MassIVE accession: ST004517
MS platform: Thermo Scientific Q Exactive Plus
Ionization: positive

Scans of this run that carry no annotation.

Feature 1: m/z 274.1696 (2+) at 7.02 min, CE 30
[58.0418, 6]
[68.1773, 29]
[73.0288, 33]
[80.0546, 20]
[87.0440, 7]
[89.0596, 100]
[97.4219, 9]
[102.0673, 13]
[107.0703, 5]
[133.0858, 44]
[177.1116, 11]
[246.0960, 5]

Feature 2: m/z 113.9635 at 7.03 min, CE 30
[51.8600, 14]
[59.8152, 15]
[68.1650, 100]
[81.5407, 14]
[92.6866, 13]
[97.4221, 49]
[97.4291, 27]

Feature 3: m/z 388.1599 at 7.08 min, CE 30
[70.0655, 62]
[89.0596, 100]
[104.9127, 40]
[123.0977, 40]
[167.0697, 41]
[305.9053, 37]
[371.2244, 62]

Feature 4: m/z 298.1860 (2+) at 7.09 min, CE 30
[59.0498, 9]
[70.9561, 10]
[71.8226, 9]
[87.0439, 27]
[89.0596, 100]
[103.0387, 29]
[107.0693, 10]
[131.0700, 17]
[133.0853, 49]
[155.3489, 10]
[175.1239, 10]
[177.1121, 17]
[206.1154, 17]
[281.1592, 16]

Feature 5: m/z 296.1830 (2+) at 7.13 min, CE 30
[58.0420, 6]
[59.0497, 7]
[73.0288, 28]
[80.0548, 16]
[87.0441, 8]
[89.0597, 100]
[102.0674, 13]
[103.0387, 4]
[120.0442, 33]
[124.0805, 8]
[133.0857, 43]
[177.1119, 11]
[299.0605, 4]

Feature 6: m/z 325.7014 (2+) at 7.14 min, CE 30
[59.0497, 18]
[68.1535, 18]
[70.0656, 62]
[73.0289, 10]
[87.0441, 100]
[89.0597, 65]
[98.9842, 22]
[101.0595, 17]
[132.0652, 12]
[133.0858, 40]
[177.1117, 9]
[183.1491, 15]
[211.1445, 15]
[229.1182, 9]

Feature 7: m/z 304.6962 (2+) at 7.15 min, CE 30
[68.6998, 5]
[68.7036, 5]
[73.0288, 16]
[80.0548, 10]
[87.0441, 7]
[89.0597, 100]
[97.4267, 5]
[102.0678, 10]
[124.0807, 4]
[133.0857, 42]
[155.0991, 7]
[177.1121, 20]
[199.1251, 4]
[415.2530, 4]

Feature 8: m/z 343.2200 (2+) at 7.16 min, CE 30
[72.0812, 19]
[86.0966, 32]
[87.0440, 100]
[89.0597, 50]
[131.0700, 9]
[133.0858, 40]
[167.0702, 65]
[177.0539, 10]
[177.1120, 20]
[185.1649, 21]
[199.1248, 10]
[209.0802, 20]
[213.1595, 23]
[221.1382, 9]

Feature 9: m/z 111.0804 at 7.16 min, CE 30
[68.8358, 32]
[68.8391, 100]
[97.4215, 38]
[97.4269, 49]

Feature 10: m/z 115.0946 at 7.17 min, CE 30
[55.7082, 19]
[65.9844, 19]
[68.8364, 100]
[96.8768, 19]
[97.4257, 44]
[104.5661, 19]

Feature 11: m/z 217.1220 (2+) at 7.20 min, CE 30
[58.9955, 56]
[60.0813, 17]
[68.3203, 17]
[81.0700, 21]
[85.0285, 100]
[86.9899, 53]
[87.0441, 16]
[105.0005, 26]
[109.0648, 15]
[109.1009, 16]
[162.1123, 37]
[258.1691, 9]
[270.1702, 12]
[312.2171, 47]

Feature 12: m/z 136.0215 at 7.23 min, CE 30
[53.7727, 19]
[58.8379, 16]
[63.6249, 14]
[106.0875, 15]
[136.0214, 100]

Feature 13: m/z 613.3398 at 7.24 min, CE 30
[68.1451, 2]
[68.1492, 6]
[70.0655, 1]
[613.3402, 100]

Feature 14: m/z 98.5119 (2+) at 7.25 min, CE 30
[53.0392, 7]
[55.0547, 17]
[57.9354, 20]
[70.0655, 15]
[71.0496, 10]
[72.9374, 9]
[79.0544, 39]
[81.0700, 100]
[87.0040, 13]
[90.7100, 7]
[97.0093, 8]
[113.9636, 17]
[131.1360, 7]

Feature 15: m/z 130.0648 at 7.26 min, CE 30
[51.6344, 93]
[52.5606, 84]
[62.3857, 88]
[70.9559, 100]
[83.2538, 90]
[90.5311, 94]
[90.5555, 83]
[97.3833, 95]
[128.0489, 79]

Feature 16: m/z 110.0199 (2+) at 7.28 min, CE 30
[50.5667, 86]
[52.0814, 91]
[60.6304, 85]
[66.7331, 90]
[66.9972, 74]
[69.0050, 82]
[93.1171, 85]
[155.2214, 100]

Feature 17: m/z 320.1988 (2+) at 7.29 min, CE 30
[59.0496, 12]
[73.0286, 14]
[80.0546, 9]
[87.0441, 38]
[89.0597, 100]
[97.4212, 10]
[103.0388, 42]
[131.0701, 10]
[133.0858, 61]
[177.1118, 23]
[184.1016, 10]
[228.1282, 9]
[235.1174, 9]
[303.1725, 20]

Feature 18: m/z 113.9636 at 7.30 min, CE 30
[51.6679, 49]
[62.8034, 49]
[69.4466, 100]
[85.3656, 50]
[91.7709, 48]
[95.7734, 50]
[105.1726, 60]
[107.1709, 43]

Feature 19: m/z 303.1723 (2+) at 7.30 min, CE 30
[59.0496, 12]
[73.0288, 19]
[80.0546, 13]
[87.0440, 44]
[89.0596, 100]
[102.0673, 8]
[103.0388, 33]
[109.0570, 9]
[129.0542, 9]
[131.0701, 12]
[133.0856, 42]
[147.0645, 6]
[177.1122, 13]
[285.0385, 7]

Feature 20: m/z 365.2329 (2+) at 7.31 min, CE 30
[59.0496, 4]
[73.0288, 9]
[80.0547, 5]
[87.0440, 100]
[89.0597, 69]
[102.0675, 6]
[103.0387, 6]
[113.0599, 5]
[131.0703, 8]
[133.0857, 32]
[177.1122, 10]
[221.1386, 7]
[228.6445, 6]
[347.7153, 13]

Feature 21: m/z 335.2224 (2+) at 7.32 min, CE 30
[73.0288, 16]
[80.0546, 17]
[87.0441, 9]
[89.0597, 100]
[102.0674, 12]
[120.0807, 24]
[133.0857, 56]
[177.1014, 19]
[177.1123, 21]
[199.1252, 13]
[221.1387, 18]
[255.0643, 10]
[318.1961, 38]
[318.6992, 12]

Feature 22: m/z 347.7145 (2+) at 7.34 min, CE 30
[59.0496, 8]
[68.6205, 9]
[73.0289, 10]
[80.0546, 5]
[87.0441, 100]
[89.0597, 67]
[102.0676, 7]
[103.0389, 6]
[113.0595, 7]
[131.0701, 7]
[133.0858, 34]
[177.1120, 14]
[199.1252, 5]
[221.1384, 5]

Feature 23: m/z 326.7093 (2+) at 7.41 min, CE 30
[58.0419, 4]
[73.0288, 19]
[80.0547, 14]
[87.0441, 9]
[89.0597, 100]
[98.9840, 8]
[102.0674, 11]
[124.0805, 7]
[133.0857, 54]
[155.0990, 7]
[177.1119, 24]
[199.1251, 8]
[221.1384, 8]

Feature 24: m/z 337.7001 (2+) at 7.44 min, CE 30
[87.0439, 27]
[89.0596, 100]
[97.4241, 19]
[133.0857, 38]
[166.0891, 12]
[177.1119, 14]
[188.1023, 16]
[210.1163, 12]
[329.1881, 10]
[437.2369, 19]
[481.2601, 40]
[525.2864, 37]
[526.2911, 12]
[569.3128, 19]

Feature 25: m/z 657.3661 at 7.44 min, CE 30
[73.0366, 2]
[73.0412, 5]
[86.0601, 1]
[86.0965, 1]
[657.3661, 100]

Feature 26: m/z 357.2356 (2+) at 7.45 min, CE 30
[68.7780, 13]
[73.0288, 14]
[80.0546, 13]
[86.0963, 12]
[87.0440, 16]
[89.0597, 100]
[102.0679, 15]
[133.0857, 59]
[177.1122, 21]
[199.1252, 15]
[207.0646, 21]
[243.1502, 9]
[340.2088, 35]
[340.7106, 11]

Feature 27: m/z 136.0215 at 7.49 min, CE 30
[68.1637, 79]
[68.1678, 75]
[79.7534, 17]
[83.9463, 19]
[92.6459, 21]
[97.4245, 96]
[122.7000, 18]
[136.0211, 100]

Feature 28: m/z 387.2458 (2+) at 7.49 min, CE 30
[59.0497, 8]
[73.0287, 13]
[80.0547, 7]
[87.0440, 100]
[89.0596, 76]
[102.0675, 8]
[103.0388, 9]
[131.0698, 9]
[133.0856, 42]
[177.1118, 14]
[199.1253, 6]
[221.1384, 11]
[228.6435, 6]
[369.7266, 21]

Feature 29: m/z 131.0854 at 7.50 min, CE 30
[53.9943, 100]
[56.8215, 92]
[65.2212, 85]
[65.2743, 83]
[69.0326, 88]
[72.6496, 90]
[76.1134, 91]
[95.1295, 85]

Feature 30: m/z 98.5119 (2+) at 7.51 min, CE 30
[55.0548, 9]
[57.0339, 8]
[57.9352, 11]
[61.4737, 7]
[69.9060, 12]
[70.0653, 16]
[72.9374, 17]
[79.0541, 32]
[81.0700, 100]
[87.0040, 8]
[88.0038, 7]
[90.9475, 8]
[113.9633, 13]
[131.9736, 12]

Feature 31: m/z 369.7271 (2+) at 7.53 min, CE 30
[59.0497, 13]
[73.0287, 13]
[80.0547, 4]
[87.0441, 100]
[89.0597, 61]
[97.4211, 4]
[101.0598, 12]
[103.0388, 10]
[113.0593, 4]
[131.0701, 9]
[133.0857, 30]
[177.1119, 14]
[199.1250, 5]
[221.1380, 5]

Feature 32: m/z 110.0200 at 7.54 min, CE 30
[50.3143, 53]
[55.7051, 47]
[69.4554, 100]
[69.4585, 69]
[80.3836, 57]
[97.4249, 96]

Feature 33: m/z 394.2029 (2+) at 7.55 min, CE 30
[70.0655, 100]
[86.0965, 20]
[87.0440, 20]
[89.0596, 10]
[103.0390, 6]
[120.0806, 21]
[141.1022, 9]
[166.0857, 6]
[173.0918, 91]
[201.1231, 65]
[229.1182, 33]
[300.1554, 14]
[341.1803, 6]
[447.2237, 6]

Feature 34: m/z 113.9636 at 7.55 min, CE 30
[62.7127, 22]
[65.6891, 21]
[73.8928, 20]
[74.1679, 18]
[85.0258, 20]
[97.4225, 100]
[97.4292, 47]
[106.8989, 25]

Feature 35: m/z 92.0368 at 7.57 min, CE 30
[52.0186, 49]
[56.2253, 35]
[68.3875, 39]
[71.1739, 41]
[72.4692, 44]
[84.2912, 35]
[85.2846, 36]
[89.0020, 100]

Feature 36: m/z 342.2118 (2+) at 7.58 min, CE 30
[59.0497, 30]
[73.0288, 20]
[80.0546, 19]
[87.0441, 41]
[89.0597, 100]
[102.0675, 12]
[103.0388, 85]
[103.0752, 27]
[131.0701, 10]
[133.0857, 64]
[177.1119, 32]
[199.1250, 18]
[221.1384, 29]
[325.1857, 11]

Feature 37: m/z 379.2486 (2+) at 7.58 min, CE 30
[73.0288, 13]
[80.0548, 12]
[87.0440, 20]
[89.0597, 100]
[102.0674, 11]
[133.0858, 56]
[177.1117, 19]
[221.1382, 14]
[315.1584, 9]
[340.2096, 21]
[340.7116, 12]
[361.1637, 10]
[362.2220, 29]
[362.7242, 11]

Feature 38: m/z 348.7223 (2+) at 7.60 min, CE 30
[58.0419, 4]
[73.0288, 19]
[80.0546, 15]
[87.0440, 9]
[89.0597, 100]
[102.0674, 11]
[124.0805, 6]
[133.0857, 55]
[155.0989, 8]
[177.1119, 25]
[199.1250, 11]
[221.1383, 11]
[340.2091, 7]

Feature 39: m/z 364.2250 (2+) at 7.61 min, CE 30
[59.0497, 12]
[73.0288, 15]
[87.0441, 82]
[89.0597, 100]
[103.0388, 58]
[109.0572, 13]
[129.0544, 11]
[131.0701, 15]
[133.0858, 50]
[177.1119, 18]
[338.1934, 66]
[338.6951, 21]
[346.7066, 11]
[347.2005, 11]

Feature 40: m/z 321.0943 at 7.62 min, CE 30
[70.0656, 3]
[86.0966, 3]
[120.0816, 3]
[143.8666, 2]
[321.0945, 100]

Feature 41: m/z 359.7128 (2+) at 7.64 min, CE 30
[68.6250, 12]
[87.0439, 14]
[89.0597, 100]
[133.0857, 51]
[144.0768, 10]
[166.0898, 11]
[177.1123, 15]
[188.1032, 22]
[210.1160, 18]
[351.1999, 26]
[481.2615, 18]
[525.2871, 36]
[569.3124, 30]
[613.3383, 9]

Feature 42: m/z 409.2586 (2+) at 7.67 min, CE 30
[68.6858, 6]
[73.0289, 13]
[80.0545, 6]
[87.0440, 100]
[89.0596, 66]
[102.0674, 9]
[103.0389, 7]
[131.0697, 10]
[133.0857, 43]
[177.1121, 15]
[221.1384, 7]
[250.6565, 6]
[391.7396, 17]
[392.2439, 8]

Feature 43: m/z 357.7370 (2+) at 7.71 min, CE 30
[73.0287, 19]
[80.0547, 11]
[86.0965, 16]
[87.0440, 13]
[89.0597, 100]
[102.0674, 8]
[133.0857, 56]
[177.1118, 23]
[199.1253, 13]
[221.1382, 15]
[227.1750, 7]
[243.1516, 7]
[340.2090, 38]
[340.7109, 18]

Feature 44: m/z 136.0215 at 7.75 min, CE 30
[55.6192, 11]
[60.0265, 13]
[68.6251, 68]
[69.5494, 15]
[71.2930, 13]
[97.4250, 46]
[136.0215, 100]

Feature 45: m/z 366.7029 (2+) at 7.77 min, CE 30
[59.0495, 46]
[87.0440, 47]
[89.0596, 94]
[103.0388, 100]
[103.0750, 30]
[133.0854, 38]
[177.1125, 20]
[210.1161, 19]
[254.1414, 18]
[358.1913, 17]
[481.2592, 19]
[525.2854, 24]
[539.2638, 17]
[583.2929, 22]

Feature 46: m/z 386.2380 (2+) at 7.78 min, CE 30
[73.0287, 14]
[87.0440, 72]
[89.0596, 100]
[103.0387, 63]
[109.0571, 11]
[131.0700, 15]
[133.0856, 51]
[147.0648, 10]
[177.1118, 20]
[221.1381, 17]
[360.2061, 56]
[360.7080, 21]
[368.7193, 13]
[369.2123, 14]

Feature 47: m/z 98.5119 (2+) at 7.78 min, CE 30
[55.0549, 9]
[56.0498, 8]
[57.9353, 12]
[63.2158, 6]
[69.9063, 10]
[70.0654, 17]
[71.0494, 6]
[72.9374, 16]
[79.0543, 26]
[81.0700, 100]
[113.9636, 10]
[120.7425, 7]
[131.9733, 14]
[174.4389, 7]

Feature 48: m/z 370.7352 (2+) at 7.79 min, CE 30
[58.0418, 4]
[73.0287, 19]
[80.0546, 13]
[87.0440, 11]
[89.0596, 100]
[102.0673, 10]
[124.0804, 6]
[133.0856, 55]
[155.0988, 7]
[177.1118, 24]
[199.1249, 12]
[221.1381, 14]
[243.1512, 4]
[362.2217, 10]

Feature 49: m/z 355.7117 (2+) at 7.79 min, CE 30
[59.0496, 25]
[73.0288, 29]
[80.0546, 13]
[87.0440, 42]
[89.0596, 100]
[102.0674, 14]
[103.0388, 84]
[103.0752, 18]
[131.0700, 8]
[133.0856, 58]
[177.1118, 28]
[199.1250, 15]
[221.1383, 16]
[243.1513, 9]

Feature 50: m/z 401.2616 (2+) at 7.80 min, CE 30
[73.0287, 20]
[80.0546, 12]
[87.0440, 16]
[89.0596, 100]
[102.0674, 10]
[133.0856, 56]
[177.1119, 20]
[199.1249, 11]
[221.1382, 17]
[243.1517, 10]
[362.2220, 37]
[362.7234, 12]
[370.7361, 7]
[384.2335, 14]

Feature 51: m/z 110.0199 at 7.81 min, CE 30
[58.1693, 31]
[68.5915, 100]
[68.5954, 45]
[72.0066, 31]
[74.0482, 36]
[85.9239, 36]
[97.4231, 60]
[97.4286, 41]
[97.8168, 32]
[103.5452, 31]

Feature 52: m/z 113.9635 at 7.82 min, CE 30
[52.0568, 30]
[68.5576, 100]
[97.4217, 45]
[97.4275, 53]

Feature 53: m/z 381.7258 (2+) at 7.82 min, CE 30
[68.5498, 12]
[87.0439, 16]
[89.0596, 100]
[133.0856, 58]
[166.0899, 11]
[177.1121, 19]
[188.1027, 14]
[210.1160, 18]
[232.1290, 21]
[373.2123, 35]
[373.7141, 13]
[525.2870, 25]
[569.3136, 33]
[613.3374, 21]

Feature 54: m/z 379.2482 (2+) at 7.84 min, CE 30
[73.0287, 16]
[80.0546, 13]
[87.0440, 10]
[89.0596, 100]
[102.0673, 9]
[124.0804, 6]
[133.0856, 56]
[155.0988, 6]
[177.1118, 23]
[199.1250, 10]
[221.1380, 18]
[243.1512, 8]
[362.2217, 48]
[362.7235, 16]

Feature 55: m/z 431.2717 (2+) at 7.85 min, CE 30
[73.0288, 10]
[80.0546, 8]
[87.0440, 100]
[88.0473, 5]
[89.0596, 79]
[103.0388, 7]
[131.0700, 9]
[133.0857, 41]
[177.1118, 15]
[221.1379, 8]
[228.6443, 8]
[250.6565, 6]
[413.7533, 15]
[414.2621, 6]

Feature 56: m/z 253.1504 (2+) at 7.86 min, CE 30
[60.0812, 23]
[67.0546, 17]
[68.5510, 23]
[69.0702, 16]
[81.0701, 27]
[85.0285, 73]
[95.0856, 25]
[98.9840, 100]
[109.1014, 25]
[122.0269, 28]
[155.6039, 36]
[162.6116, 30]
[183.6354, 29]
[384.2725, 25]

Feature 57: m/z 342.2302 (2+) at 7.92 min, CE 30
[68.4572, 22]
[73.0288, 23]
[80.0546, 21]
[89.0596, 95]
[102.0676, 22]
[133.0857, 68]
[155.1178, 75]
[177.1119, 44]
[183.1127, 71]
[193.0495, 100]
[199.1253, 25]
[221.1380, 18]
[237.0759, 46]
[243.1515, 18]

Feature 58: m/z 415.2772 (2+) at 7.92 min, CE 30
[59.0497, 6]
[73.0287, 6]
[86.0965, 11]
[87.0440, 35]
[89.0597, 100]
[97.4258, 7]
[103.0388, 30]
[131.0700, 6]
[133.0858, 50]
[177.1120, 19]
[283.0608, 5]
[767.4650, 8]
[784.4857, 11]
[785.4913, 6]

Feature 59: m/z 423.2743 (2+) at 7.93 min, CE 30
[73.0288, 12]
[80.0546, 11]
[87.0440, 26]
[89.0596, 100]
[103.0386, 12]
[133.0857, 54]
[177.1119, 25]
[180.1018, 16]
[221.1388, 10]
[303.1701, 9]
[384.2350, 29]
[384.7354, 10]
[392.7475, 13]
[406.2478, 12]

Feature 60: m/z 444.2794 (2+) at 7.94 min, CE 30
[68.6358, 5]
[87.0440, 100]
[89.0596, 20]
[101.0596, 6]
[103.0388, 9]
[131.0701, 5]
[133.0856, 10]
[219.1227, 5]
[427.2539, 13]
[444.2804, 9]
